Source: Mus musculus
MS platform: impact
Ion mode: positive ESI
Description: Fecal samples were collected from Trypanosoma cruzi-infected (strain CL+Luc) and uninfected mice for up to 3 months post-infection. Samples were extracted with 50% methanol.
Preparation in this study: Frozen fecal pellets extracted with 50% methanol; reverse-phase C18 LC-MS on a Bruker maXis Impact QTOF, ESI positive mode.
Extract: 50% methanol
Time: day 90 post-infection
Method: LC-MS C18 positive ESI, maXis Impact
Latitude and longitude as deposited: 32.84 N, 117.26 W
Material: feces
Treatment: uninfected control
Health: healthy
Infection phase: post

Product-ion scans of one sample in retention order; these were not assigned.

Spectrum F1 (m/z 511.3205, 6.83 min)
strong (>30%): 511.3174
medium (5-30%): 184.0762 475.3065 475.8073
weak (<5%): 117.0961 131.0731 147.1218 151.0793 175.1366 245.1042 259.1432 303.1441 313.2736 337.2747 389.2584 419.2247 476.3069 482.3194 497.3627 509.2967

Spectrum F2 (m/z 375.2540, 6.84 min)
strong (>30%): 151.0793
medium (5-30%): 123.0849 137.0620 152.0806 177.0956 189.0947 191.1102 203.1095 205.1260 337.2107 355.2196
weak (<5%): 109.1051 135.1197 150.0675 159.1219 161.1355 281.1442

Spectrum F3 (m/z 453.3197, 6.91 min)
strong (>30%): 453.3168
medium (5-30%): 115.0408 137.0634 165.0990
weak (<5%): 85.0344 95.0898 107.0892 109.0726 109.1058 131.0882 133.1072 135.1232 147.1211 149.0168 151.0776 161.1372 163.1507 177.0958 317.2522 361.2728 377.2380 450.3567

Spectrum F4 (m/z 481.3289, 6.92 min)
strong (>30%): 317.2476 481.3303
medium (5-30%): 104.1112 165.0954 184.0780 187.0386 318.2499
weak (<5%): 86.1018 125.0030 181.0280 188.0418 189.1302 205.1234 240.1038 313.2767 315.2274 464.2862 478.2894 479.2971

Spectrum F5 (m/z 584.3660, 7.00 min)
strong (>30%): 584.3646
medium (5-30%): 131.0733 548.3556 548.8560 549.3561
weak (<5%): 103.0777 117.0950 161.1338 189.1154 201.0971 230.1206 259.1414 299.1428 319.1703 327.1770 345.1954 385.2225 403.2350 435.2536 499.3038 519.3345 549.8511

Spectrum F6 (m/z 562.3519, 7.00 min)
strong (>30%): 562.3518
medium (5-30%): 131.0731 526.3419 526.8417 527.3500
weak (<5%): 103.0784 117.0935 133.0912 146.0627 174.0564 181.0847 187.1496 189.1171 192.0670 201.0969 230.1185 259.1418 327.1765 353.2495 491.3088 559.3406 560.3946

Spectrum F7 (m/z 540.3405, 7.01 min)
strong (>30%): 504.3274 540.3382
medium (5-30%): 131.0736 504.8293 505.3306
weak (<5%): 103.0788 165.0894 175.1495 177.1158 189.1156 194.1106 201.0967 223.1277 230.1183 259.1379 327.1833 433.2555 504.2470 537.3347 538.2912

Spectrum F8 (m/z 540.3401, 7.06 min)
strong (>30%): 540.3381
medium (5-30%): 131.0750 504.3300
weak (<5%): 59.0565 95.0886 103.0422 103.0788 117.0928 118.1006 162.9092 175.1362 230.1205 242.2800 331.2284 419.2263 477.2638 497.3593 504.8292 505.3364 511.3462 511.8363 535.3106

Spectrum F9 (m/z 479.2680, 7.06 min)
strong (>30%): 93.0737 104.1125 135.1188 145.1053 149.1003 165.0946 184.0747 187.0374 251.1077 315.2315 317.2472 341.3024 433.2643 441.3306 446.2677 451.2710 476.2060 477.2605 479.2618
medium (5-30%): 109.1056 121.1058 452.2756

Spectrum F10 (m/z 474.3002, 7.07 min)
strong (>30%): 438.2870 474.2999
medium (5-30%): 131.0731 165.0900 201.0993 230.1182 438.7907 439.2939
weak (<5%): 83.0915 95.0904 109.1073 139.0275 147.1186 173.0883 174.0950 181.0857 191.1093 202.1048 223.1358 259.1395 451.2680 472.3144

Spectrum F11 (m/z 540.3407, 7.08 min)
strong (>30%): 540.3396
weak (<5%): 87.0475 115.0804 117.0946 131.0745 162.9116 175.1366 201.0928 313.1995 361.1834 389.2542 419.2177 477.2595 497.3608 504.3255 504.8342 505.3327 511.3345 511.8364 535.2899 535.3366 537.3442

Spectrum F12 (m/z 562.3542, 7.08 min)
strong (>30%): 562.3524
weak (<5%): 87.0498 99.0868 103.0431 117.0948 131.0749 175.1350 230.1208 233.1876 260.1293 289.1355 347.1703 357.2752 405.2081 526.3453 526.8445 527.3486 533.3523 533.8499 559.3096 559.3563 560.3304

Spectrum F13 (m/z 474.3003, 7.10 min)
strong (>30%): 438.2899 474.3004
medium (5-30%): 149.0977 165.0926 201.0992 438.7907 439.2975
weak (<5%): 121.1047 125.0602 131.0724 133.1042 151.0812 160.0636 161.1400 173.1358 181.0812 187.1526 189.1295 189.1629 194.1087 230.1185 472.3574

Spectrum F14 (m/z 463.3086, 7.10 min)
strong (>30%): 151.0789
medium (5-30%): 103.0820 107.0906 123.1196 131.0738 152.0830 161.1374 163.1538 165.0938 191.1059 205.1221 292.2992 397.2336 403.2305 415.2484 433.2616 451.2780 452.2837 460.3372 461.2726
weak (<5%): 119.0884 189.1264

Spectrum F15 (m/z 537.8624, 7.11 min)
strong (>30%): 117.0955 121.1053 131.0722 184.0764 361.1840 419.2289 497.3642 504.3279 504.8353 511.3420 535.3040 535.3558 536.3204
medium (5-30%): 103.0428 109.1042 135.1221 303.1458 313.2010 371.2374 389.2457 477.2659 511.8620

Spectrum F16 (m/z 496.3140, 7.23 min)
strong (>30%): 496.3127
medium (5-30%): 155.0127 447.2560 493.2913
weak (<5%): 98.9873 124.0424 131.0883 184.0781 345.2430 467.3040 477.3262 494.3308

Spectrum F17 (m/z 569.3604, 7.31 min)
strong (>30%): 569.3603
medium (5-30%): 165.0940
weak (<5%): 87.0482 99.0886 103.0433 117.0938 131.0752 142.9404 157.1086 175.1356 233.1763 361.1850 371.2406 389.2518 419.2265 477.2728 533.3458 533.8522 535.3093 540.3651 540.8587 567.3457

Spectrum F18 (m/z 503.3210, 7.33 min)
strong (>30%): 467.3111 503.3203
medium (5-30%): 131.0741 467.8123 468.3138 501.3541
weak (<5%): 93.0733 103.0791 143.0859 165.0970 175.1333 181.0812 192.0503 201.0996 230.1216 389.2480 403.2289 439.2843 447.2883 461.2575 475.3044 501.3141

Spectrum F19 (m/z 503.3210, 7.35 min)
strong (>30%): 467.3095 503.3199
medium (5-30%): 467.8128 500.3785 501.3531
weak (<5%): 103.0797 130.0555 131.0743 157.1054 165.0934 175.1348 192.0501 230.1194 259.1389 261.1464 438.2842 438.8005 461.2674 468.3101 468.8157 477.3275 487.3117

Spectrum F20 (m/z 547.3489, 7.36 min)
strong (>30%): 547.3458
medium (5-30%): 184.0754 487.2819
weak (<5%): 103.0412 104.1112 117.0950 185.0812 233.1759 236.0744 255.1605 317.1635 341.3090 375.1924 433.2415 488.2869 491.2860 505.3177 511.8317 518.8506 523.3325 524.3336 545.3432

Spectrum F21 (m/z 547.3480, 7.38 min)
strong (>30%): 547.3474
medium (5-30%): 104.1108 184.0768 487.2758
weak (<5%): 103.0432 117.0936 121.1041 131.0740 146.9846 175.1389 233.1744 275.1664 375.2079 433.2422 488.2838 491.2776 505.3208 518.3404 523.3318 524.3346 541.3415 545.3493

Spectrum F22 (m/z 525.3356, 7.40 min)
strong (>30%): 184.0766 525.3342
medium (5-30%): 104.1105 125.0029 185.0781 341.3092
weak (<5%): 86.1021 496.3276

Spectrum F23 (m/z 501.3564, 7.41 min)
strong (>30%): 501.3556
medium (5-30%): 467.3101 467.8113 499.3759
weak (<5%): 115.0786 121.1028 131.0762 203.1161 498.3321

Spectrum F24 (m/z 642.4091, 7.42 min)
strong (>30%): 642.4087
medium (5-30%): 131.0750 165.0947 469.3659 606.3966 606.8997 607.4031
weak (<5%): 103.0805 117.0930 132.0792 175.1386 189.1181 279.2351 327.1787 346.2738 429.3772 470.3719 606.3328 607.9103 609.3796 639.3781 640.4241

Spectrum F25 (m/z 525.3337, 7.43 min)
strong (>30%): 184.0760 525.3337
medium (5-30%): 104.1110 125.0034 185.0808 341.3068 506.3608
weak (<5%): 86.1008 258.1108 389.2158 496.3284 496.8351

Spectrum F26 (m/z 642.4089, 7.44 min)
strong (>30%): 642.4083
medium (5-30%): 131.0738 165.0936 469.3670 606.3969 606.8976 607.4061
weak (<5%): 103.0796 117.0947 133.0881 166.0993 175.1346 189.1141 201.0984 259.1407 403.2350 429.3517 470.3685 542.2556 607.8998 639.3547 639.4003

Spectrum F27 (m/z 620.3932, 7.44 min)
strong (>30%): 620.3948
medium (5-30%): 131.0741 584.3831 584.8856
weak (<5%): 87.0488 99.0843 103.0799 117.0936 133.0874 165.0951 175.1374 313.1960 327.1786 353.1949 371.2119 540.0007 577.3495 585.3885 585.8923 617.3614 617.3978 617.4301

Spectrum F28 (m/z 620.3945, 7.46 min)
strong (>30%): 620.3950
medium (5-30%): 131.0735 584.3848 584.8876 585.3896
weak (<5%): 103.0440 103.0775 117.0949 132.0795 175.1383 347.1710 353.2022 371.2153 540.0009 585.8859 617.4044 618.3713

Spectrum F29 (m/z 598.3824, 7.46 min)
strong (>30%): 598.3814
medium (5-30%): 131.0739 562.3708 562.8724 563.3754
weak (<5%): 81.0350 103.0798 117.0947 133.0884 175.1348 181.0844 189.1176 230.1224 337.2530 462.2660 563.8691 577.3527 579.3690 595.3606

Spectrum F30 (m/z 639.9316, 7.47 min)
strong (>30%): 103.0798 117.0942 131.0737 165.0935 175.1368 606.3938 606.8973 636.4200 638.3793
medium (5-30%): 87.0492 89.0662 99.0837 186.1269 189.1096 233.1786 279.2320 429.3776 469.3657 607.3979 607.8983
